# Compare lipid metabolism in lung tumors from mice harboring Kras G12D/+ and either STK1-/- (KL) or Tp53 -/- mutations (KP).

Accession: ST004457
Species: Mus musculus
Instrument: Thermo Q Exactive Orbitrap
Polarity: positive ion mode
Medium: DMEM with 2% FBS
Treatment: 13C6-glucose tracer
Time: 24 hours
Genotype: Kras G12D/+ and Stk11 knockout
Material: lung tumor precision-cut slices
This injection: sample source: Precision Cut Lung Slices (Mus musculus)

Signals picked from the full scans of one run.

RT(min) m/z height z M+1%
5.80 343.225 1.1e6 1 31
5.81 442.352 6.3e5 - -
5.81 427.353 4.1e6 1 24
5.81 327.078 1.7e6 1 17
5.81 449.334 1.0e6 1 28
5.81 486.401 7.0e5 1 24
5.84 279.195 8.8e5 1 20
5.84 434.311 7.1e5 1 20
5.85 426.342 1.8e6 1 14
5.86 355.152 2.2e6 1 15
5.86 328.215 1.9e6 1 16
5.86 253.214 1.9e6 1 16
5.86 323.266 1.6e6 1 16
5.88 350.305 4.4e6 1 23
5.88 352.321 4.0e6 1 25
5.88 528.410 8.6e5 - -
5.88 334.310 8.0e5 1 23
5.88 392.313 1.1e6 - -
5.89 256.144 1.6e6 1 13
5.89 382.316 1.3e6 1 14
5.89 331.188 6.3e5 1 18
5.90 291.195 2.6e6 1 20
5.90 370.295 1.2e6 1 22
5.90 644.494 1.0e6 1 38
5.90 387.329 9.6e5 - -
5.90 724.451 7.2e5 1 32
5.91 355.284 1.3e6 1 21
5.91 321.240 1.0e6 1 17
5.91 410.324 9.1e5 1 23
5.92 600.468 2.3e6 1 28
5.92 388.342 1.6e6 1 23
5.92 425.373 1.0e6 1 26
5.92 484.384 8.9e5 1 29
5.92 305.247 6.4e5 1 20
5.93 354.300 1.4e6 1 20
5.93 636.398 1.4e6 1 27
5.93 704.515 1.2e6 1 35
5.93 680.424 1.1e6 1 33
5.94 355.214 6.9e6 1 17
5.94 292.284 4.5e6 1 17
5.94 556.442 3.8e6 1 30
5.94 377.196 3.4e6 1 16
5.94 372.241 2.1e6 1 16
5.94 297.240 1.9e6 - -
5.94 399.178 1.5e6 1 16
5.94 341.305 1.3e6 - -
5.94 512.415 5.8e6 1 29
5.94 313.273 1.8e6 - -
5.94 592.372 1.7e6 1 29
5.95 473.344 1.2e6 - -
5.95 321.263 1.1e6 1 18
5.95 338.290 6.1e5 1 16
5.96 363.310 6.0e6 1 20
5.96 421.223 5.3e6 1 17
5.96 548.346 2.8e6 1 27
5.96 429.318 2.1e6 1 21
5.96 399.241 1.4e6 1 20
5.96 407.336 1.3e6 1 22
5.96 443.205 1.0e6 1 23
5.96 341.266 9.8e5 1 17
5.96 443.267 7.9e5 1 20
5.97 465.249 2.8e6 1 21
5.97 660.489 2.2e6 1 31
5.97 348.289 1.5e6 1 22
5.97 385.292 1.1e6 1 19
5.97 388.282 1.1e6 1 21
5.97 440.358 9.8e5 1 19
5.98 406.292 1.9e6 1 21
5.98 349.273 6.6e5 1 26
5.99 384.310 2.9e6 1 23
5.99 443.359 6.9e5 1 21
5.99 409.311 6.2e5 - -
6.00 386.326 4.2e6 - -
6.00 343.154 1.1e6 1 20
6.00 311.258 6.6e5 1 22
6.01 437.373 2.0e6 1 28
6.01 365.136 6.6e5 1 22
6.01 616.463 3.6e6 1 32
6.02 299.258 1.8e6 - -
6.02 396.332 8.0e5 1 15
6.03 277.237 1.6e6 1 16
6.03 269.247 1.5e6 1 18
6.03 378.264 1.3e6 1 28
6.04 288.253 1.7e6 1 16
6.04 274.274 1.2e6 1 17
6.05 572.437 4.5e6 1 28
6.05 335.165 1.7e6 1 21
6.05 278.111 7.1e5 1 12
6.06 490.293 2.3e6 1 23
6.07 441.368 6.6e6 1 26
6.07 357.147 1.2e6 - -
6.07 500.417 7.9e5 1 27
6.08 368.316 7.3e6 1 24
6.08 463.350 1.5e6 1 22
6.08 351.289 6.1e5 1 25
6.08 408.308 2.7e6 - -
6.08 413.230 1.1e6 1 20
6.08 342.300 6.3e5 1 18
6.09 343.227 3.5e6 1 24
6.09 365.209 1.4e6 1 23
6.09 325.216 8.8e5 1 25
6.10 528.410 4.2e6 1 28
6.10 440.267 2.1e6 1 21
6.10 445.223 6.9e5 1 19
6.10 423.241 6.1e5 1 25
6.11 307.263 8.8e5 1 20
6.12 299.269 6.2e5 1 18
6.12 483.271 6.2e5 1 22
6.13 465.261 6.7e5 1 23
6.14 297.242 6.8e5 - -
6.15 390.297 2.2e6 1 24
6.15 427.364 1.1e6 1 23
6.15 484.384 4.0e6 1 28
6.15 546.308 2.1e6 1 23
6.15 564.319 9.0e5 1 24
6.15 586.301 8.1e5 1 25
6.17 354.300 1.0e6 1 21
6.18 291.253 7.8e5 1 17
6.19 359.221 7.6e5 1 25
6.20 355.224 2.4e6 1 18
6.21 417.336 2.0e6 1 29
6.21 289.154 1.7e6 1 13
6.21 280.263 1.5e6 1 18
6.22 440.358 3.6e6 1 21
6.22 421.232 2.3e6 1 18
6.22 299.161 1.1e6 1 16
6.22 354.230 6.9e5 1 18
6.22 489.298 2.0e6 1 23
6.23 382.295 2.6e6 1 21
6.23 337.273 1.8e6 1 20
6.23 533.336 7.7e5 1 35
6.24 361.222 5.1e6 1 18
6.24 296.258 1.5e6 1 19
6.24 259.154 1.2e6 1 14
6.24 383.204 1.2e6 1 17
6.24 335.125 8.0e5 1 20
6.25 313.143 2.0e6 1 22
6.26 422.287 1.9e6 1 23
6.26 304.289 9.3e5 1 16
6.26 579.292 9.1e5 1 34
6.26 361.273 6.5e5 1 26
6.27 458.292 1.9e6 1 22
6.27 603.292 1.8e6 1 32
6.27 476.303 1.7e6 1 20
6.27 459.354 1.4e6 1 23
6.27 627.292 1.3e6 1 28
6.27 621.303 1.1e6 1 30
6.27 400.305 9.9e5 - -
6.27 498.284 9.3e5 1 26
6.27 440.282 7.5e5 1 26
6.27 643.285 7.2e5 1 30
6.27 606.302 7.1e5 1 32
6.27 380.337 6.8e5 1 22
6.29 298.347 6.8e6 1 21
6.29 396.332 2.8e6 1 18
6.29 492.308 1.6e6 1 26
6.29 339.157 7.3e5 - -
6.29 330.264 6.4e5 1 16
6.29 379.305 6.2e5 1 24
6.29 483.358 6.6e5 - -
6.30 279.159 6.1e6 1 17
6.30 471.318 3.1e6 1 26
6.30 301.141 2.8e6 1 17
6.30 490.290 1.2e6 1 22
6.30 281.247 1.1e6 1 17
6.30 481.352 8.5e5 1 38
6.30 479.345 6.3e5 - -
6.31 371.334 6.6e5 - -
6.32 273.185 3.4e6 1 18
6.33 674.504 8.4e5 1 37
6.33 546.282 7.4e5 1 28
6.33 570.282 6.5e5 - -
6.34 596.355 2.6e6 1 28
6.34 349.180 1.3e6 - -
6.34 339.289 1.2e6 1 26
6.35 352.305 1.3e6 1 17
6.35 455.384 6.6e5 1 26
6.35 335.279 1.7e6 1 19
6.37 509.287 2.7e6 1 28
6.37 491.276 2.3e6 1 26
6.37 579.269 1.2e6 1 31
6.37 531.269 1.2e6 1 26
6.37 340.284 1.0e6 1 21
6.38 393.308 5.1e6 1 22
6.38 610.371 3.1e6 1 31
6.38 539.276 2.6e6 1 27
6.38 557.287 2.3e6 1 27
6.38 630.478 1.3e6 1 31
6.38 385.273 9.9e5 1 26
6.38 515.276 9.4e5 1 30
6.38 473.266 8.8e5 1 24
6.38 533.287 7.5e5 1 36
6.41 348.289 4.6e6 1 24
6.42 406.292 9.5e5 1 23
6.42 443.359 7.1e5 1 21
6.42 604.384 8.2e5 1 36
6.43 308.279 7.4e5 1 16
6.43 355.284 6.3e5 - -
6.44 586.452 2.2e6 1 31
6.44 420.310 6.7e5 1 31
6.45 291.253 2.5e6 1 15
6.45 542.324 1.1e6 1 29
6.46 416.337 4.5e6 1 21
6.46 299.305 8.8e5 1 17
6.47 480.348 1.9e6 - -
6.47 476.335 1.5e6 - -
6.47 493.300 1.3e6 1 26
6.47 475.331 1.0e6 - -
6.47 506.264 7.5e5 - -
6.48 368.316 3.9e6 1 26
6.48 313.273 3.1e6 1 22
6.48 481.351 2.9e6 1 39
6.48 479.345 2.4e6 - -
6.48 483.358 2.3e6 1 20
6.48 478.341 1.8e6 - -
6.48 390.297 1.0e6 - -
6.48 474.328 1.0e6 - -
6.48 485.365 9.3e5 - -
6.49 542.426 3.5e6 1 31
6.49 477.338 1.6e6 - -
6.49 316.283 7.3e5 1 12
6.49 573.303 4.1e6 1 25
6.49 558.302 2.1e6 1 26
6.49 443.339 9.6e5 1 28
6.50 595.285 1.8e6 1 30
6.50 576.313 1.2e6 1 22
6.50 655.315 7.1e5 1 44
6.51 398.326 6.8e6 1 25
6.52 372.346 6.1e6 1 24
6.52 354.336 3.3e6 1 24
6.52 394.329 3.0e6 1 24
6.52 356.246 1.2e6 1 16
6.52 336.325 1.2e6 1 26
6.52 403.247 9.5e5 1 33
6.52 431.395 9.5e5 1 19
6.52 678.478 6.1e5 1 51
6.53 497.333 3.2e6 1 19
6.53 276.289 2.2e6 1 17
6.54 638.402 8.2e5 1 35
6.54 281.245 6.6e5 - -
6.55 430.383 7.4e5 - -
6.56 498.399 3.8e6 1 27
6.56 426.261 6.6e5 1 22
6.56 516.306 2.4e6 1 26
6.57 634.452 7.1e5 1 37
6.60 542.324 4.2e6 1 29
6.60 392.279 1.4e6 1 27
6.61 498.282 1.1e6 1 26
6.62 429.379 3.2e6 - -
6.63 313.273 5.6e6 1 21
6.63 449.266 3.8e6 1 22
6.63 507.269 3.7e6 1 22
6.63 303.289 3.6e6 1 17
6.63 454.373 3.3e6 1 26
6.63 383.246 2.5e6 1 18
6.63 320.316 2.3e6 1 17
6.63 491.307 1.9e6 - -
6.63 473.296 1.9e6 1 16
6.63 518.324 1.4e6 1 27
6.63 335.294 1.1e6 1 27
6.63 316.283 1.0e6 1 12
6.63 400.272 9.4e5 1 25
6.63 455.286 8.3e5 1 15
6.63 513.289 7.6e5 1 19
6.63 405.228 7.5e5 1 18
6.63 540.446 1.3e6 1 27
6.64 576.377 1.1e6 1 27
6.65 496.420 2.8e6 1 26
6.65 262.193 1.0e6 1 13
6.65 258.206 7.1e5 - -
6.66 364.342 4.3e6 1 21
6.66 347.315 3.6e6 1 20
6.66 444.298 3.5e6 1 20
6.66 452.394 3.5e6 1 25
6.66 532.351 3.3e6 1 26
6.66 339.289 1.7e6 1 20
6.66 449.254 1.1e6 1 24
6.66 592.360 1.1e6 1 27
6.66 590.426 7.9e5 1 30
6.66 457.349 7.4e5 1 21
6.66 351.298 7.1e5 - -
6.67 488.325 5.0e6 1 24
6.67 408.368 3.2e6 1 24
6.67 391.341 1.5e6 - -
6.67 493.281 7.9e5 - -
6.68 500.276 2.0e6 1 27
6.68 386.326 1.3e6 1 21
6.69 599.318 9.2e5 1 33
6.70 581.308 1.8e6 1 31
6.70 584.318 6.9e5 1 31
6.70 487.355 2.1e6 1 27
6.70 482.324 2.1e6 1 25
6.70 334.310 1.5e6 1 25
6.70 655.315 6.7e5 1 40
6.71 410.347 2.6e6 1 18
6.71 509.374 6.3e5 1 44
6.72 546.399 8.5e5 1 32
6.73 403.232 2.6e6 1 19
6.74 329.159 1.2e6 1 16
6.74 519.315 1.1e6 1 23
6.74 363.196 6.7e5 1 19
6.75 394.329 5.3e6 1 22
6.75 354.336 4.7e6 1 25
6.75 324.289 2.7e6 1 20
6.75 280.263 2.0e6 1 20
6.75 442.352 8.0e5 - -
6.75 532.280 7.4e5 - -
6.75 308.294 7.1e5 1 24
6.75 336.325 6.5e5 1 28
6.76 298.274 1.6e6 1 21
6.76 431.395 1.2e6 1 22
6.76 666.433 2.4e6 1 35
6.76 397.331 7.8e5 1 24
6.77 348.289 5.3e6 - -
6.77 333.242 7.7e5 1 25
6.77 443.359 7.4e5 1 21
6.78 349.293 2.3e6 1 12
6.78 406.292 1.2e6 1 26
6.79 452.277 4.3e6 1 22
6.79 524.298 1.6e6 1 25
6.79 366.321 1.2e6 1 13
6.79 455.287 9.5e5 1 19
6.79 644.494 6.8e5 1 43
6.79 445.308 6.5e5 1 26
6.80 502.373 8.4e5 1 39
6.82 493.292 2.7e6 1 22
6.82 533.284 1.5e6 1 25
6.82 475.282 9.8e5 1 26
6.83 511.303 3.0e6 1 24
6.83 424.342 5.6e6 1 25
6.83 559.324 2.6e6 1 27
6.83 471.379 1.5e6 1 26
6.83 312.289 8.6e5 1 24
6.83 493.361 6.6e5 - -
6.84 523.349 5.8e6 1 25
6.84 313.321 2.4e6 - -
6.85 542.322 2.5e6 1 29
6.85 600.468 1.0e6 1 28
6.85 360.253 6.5e5 1 28
6.86 332.321 9.0e5 1 25
6.87 547.349 3.2e6 1 25
6.87 566.321 1.8e6 1 30
6.87 571.349 1.6e6 1 26
6.88 454.329 3.7e6 1 25
6.88 592.350 1.5e6 1 28
6.88 590.321 1.2e6 1 35
6.88 708.408 9.6e5 1 37
6.88 722.423 8.3e5 - -
6.89 574.339 2.8e6 1 28
6.89 448.342 1.7e6 1 25
6.89 614.332 8.0e5 1 32
6.89 284.294 6.7e5 - -
6.89 458.347 6.6e5 - -
6.89 486.349 6.3e5 - -
6.90 509.337 2.1e6 1 26
6.90 305.268 1.7e6 1 20
6.90 485.334 1.3e6 1 22
6.90 504.306 1.2e6 1 23
6.92 409.378 6.3e5 1 25
6.93 556.442 1.1e6 1 30
6.94 478.293 2.8e6 1 24
6.96 526.292 6.1e6 1 30
6.96 529.302 8.6e5 - -
6.97 524.274 1.3e6 1 27
6.97 410.266 9.8e5 1 22
6.97 382.262 9.3e5 1 18
6.97 548.274 9.0e5 1 25
6.97 505.302 8.3e5 1 23
6.97 445.308 4.9e6 1 22
6.97 517.330 2.1e6 - -
6.97 348.274 1.2e6 1 17
6.97 611.499 7.7e5 1 45
6.98 311.294 2.4e6 1 20
6.98 392.279 1.0e6 1 23
7.00 326.378 6.4e6 1 23
7.00 261.242 1.2e6 - -
7.00 310.310 6.8e5 1 26
7.01 486.323 3.1e6 1 26
7.01 471.379 2.2e6 1 27
7.01 512.416 1.4e6 1 30
7.01 332.321 1.3e6 1 19
7.01 406.308 1.1e6 - -
7.01 468.314 1.0e6 1 28
7.01 493.361 6.5e5 1 29
7.02 590.321 4.6e6 1 31
7.02 504.334 3.4e6 1 24
7.02 545.333 1.6e6 1 25
7.03 571.349 5.2e6 1 26
7.03 526.315 1.1e6 1 27
7.03 593.331 7.0e5 1 25
7.04 566.321 5.9e6 1 29
7.04 569.332 8.7e5 - -
7.04 558.295 6.5e5 1 25
7.06 748.439 6.8e5 1 27
7.07 624.386 8.9e5 1 33
7.09 650.402 4.6e6 1 36
7.09 427.364 3.3e6 1 23
7.09 468.389 2.1e6 1 22
7.09 333.278 1.6e6 1 22
7.09 406.271 7.9e5 1 28
